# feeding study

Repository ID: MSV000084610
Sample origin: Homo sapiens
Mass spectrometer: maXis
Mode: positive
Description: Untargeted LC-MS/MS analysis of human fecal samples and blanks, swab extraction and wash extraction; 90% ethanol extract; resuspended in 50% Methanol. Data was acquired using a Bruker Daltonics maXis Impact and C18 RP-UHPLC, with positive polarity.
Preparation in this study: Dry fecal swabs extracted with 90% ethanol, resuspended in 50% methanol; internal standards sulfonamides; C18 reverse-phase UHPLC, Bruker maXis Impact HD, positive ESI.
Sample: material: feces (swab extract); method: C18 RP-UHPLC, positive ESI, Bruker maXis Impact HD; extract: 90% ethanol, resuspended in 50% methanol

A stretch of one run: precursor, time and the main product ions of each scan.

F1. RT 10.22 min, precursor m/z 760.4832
strong (>30%): 760.4788
medium (5-30%): 131.0693 123.0412 255.1179 736.1393 736.4766 209.0769 329.1535 175.1316 181.0819 403.1890 117.0903 385.1783 387.1942 756.8222 197.0763 267.1167 237.1064 183.0611 736.8066 137.0564 195.0972 251.1253 271.1128 397.1793 737.1419 123.0789 757.1600

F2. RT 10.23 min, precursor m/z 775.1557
strong (>30%): 775.1552
medium (5-30%): 131.0697 750.8164 197.0767 255.1172 123.0403 137.0569 751.1494 211.0919 209.0761 181.0811 771.4932 459.2162 387.1942 117.0908 175.1310 329.1557 195.0977 397.1767 403.1929 385.1769 399.1953 237.1065 443.2228 179.1021 369.1839 233.1715 123.0798

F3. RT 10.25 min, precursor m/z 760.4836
strong (>30%): 760.4797
medium (5-30%): 131.0689 123.0408 736.4752 197.0767 209.0755 117.0890 255.1178 181.0817 736.1420 329.1548 385.1803 387.1952 211.0915 736.8068 137.0562 756.8232 223.0902 403.1940 175.1317 737.1360 267.1167 237.1068 183.0597 415.1908 399.1925 757.5526 341.1553

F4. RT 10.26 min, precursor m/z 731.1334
strong (>30%): 731.1270 131.0692
medium (5-30%): 123.0402 706.7890 707.1284 209.0777 197.0753 329.1507 385.1793 255.1176 117.0898 181.0817 137.0555 175.1309 237.1090 707.4655 193.0833 223.0918 183.0603 387.1963 123.0800 195.0988 239.0869 295.1501 211.0923 369.1838 707.7952 729.5829

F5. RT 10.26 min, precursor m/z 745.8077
strong (>30%): 745.8051
medium (5-30%): 123.0403 131.0689 387.1935 209.0763 255.1165 117.0902 329.1544 137.0559 721.7967 195.0975 181.0819 385.1796 197.0758 237.1097 721.4612 267.1148 175.1309 425.2093 295.1503 443.2213 179.1042 211.0936 311.1419 253.1022 742.1429 193.0812 369.1841

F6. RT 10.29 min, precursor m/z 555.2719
strong (>30%): 123.0409 181.0819 237.1082 295.1477 137.0561 552.6345 195.0968 197.0778 251.1218 255.1206 311.1460 555.2698 123.0811 179.0663 193.0824 267.1190 209.0770 223.0916 309.1282 177.0867 235.1297 183.0616
medium (5-30%): 179.1040 253.1021 295.1124 124.0863 265.0994 553.2938

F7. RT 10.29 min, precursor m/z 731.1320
strong (>30%): 731.1293
medium (5-30%): 123.0406 131.0688 329.1529 117.0903 197.0769 387.1944 255.1188 707.1218 181.0823 385.1822 209.0758 137.0559 223.0915 237.1067 706.7814 123.0783 415.1920 175.1317 443.2172 427.2249 195.0976 707.7931 267.1168 253.1022 729.5806 295.1491 251.1244

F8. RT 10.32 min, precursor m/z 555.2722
strong (>30%): 123.0408 237.1078 552.6296 181.0829 123.0801 137.0559 195.0964 197.0769 251.1208 255.1189 179.0674 179.1044 311.1430 295.1471
medium (5-30%): 163.0727 251.0867 223.0923 295.1123 309.1313 193.0830 97.0634 139.0746 553.2726 313.1595 209.0766 267.1170 253.1381 177.0876

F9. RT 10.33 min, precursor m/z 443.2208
strong (>30%): 123.0401 123.0790 255.1185 181.0826 197.0777 237.1068 195.0976 109.0645 177.0870 179.0657 121.0621 223.0910 139.0729 183.0609 137.0957 137.0570 193.0818 209.0757
medium (5-30%): 124.0859 443.2194 235.1284 121.1009 97.0633 251.1241 179.1044 311.1442 165.0884 163.0737

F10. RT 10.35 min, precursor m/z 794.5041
strong (>30%): 794.5046
medium (5-30%): 131.0691 790.8487 117.0899 770.4962 770.1646 197.0771 123.0396 209.0773 255.1179 770.8316 791.1871 403.1900 181.0810 790.5208 175.1324 137.0556 791.5272 123.0803 99.0794 771.1654 195.0970 223.0933 211.0938 179.1028 193.0813 415.1904
weak (<5%): 237.1088

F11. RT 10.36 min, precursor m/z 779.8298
strong (>30%): 779.8293
medium (5-30%): 776.1785 131.0690 117.0901 755.8259 209.0766 755.4875 756.1592 255.1194 403.1925 123.0406 175.1315 776.5129 181.0817 237.1077 195.0983 137.0560 197.0776 251.1221 211.0939 223.0916 329.1549 123.0797 115.0747 387.1956 267.1180 113.0595 295.1476

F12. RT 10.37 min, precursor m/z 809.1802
strong (>30%): 809.1787
medium (5-30%): 131.0686 805.5256 123.0405 175.1311 805.8589 785.5060 117.0899 211.0923 197.0777 209.0772 181.0816 233.1733 784.8314 785.1702 255.1185 137.0557 193.0821 195.0990 403.1882 123.0795 785.8401 806.5289 329.1551 115.0751 139.0743 157.1208 109.1002
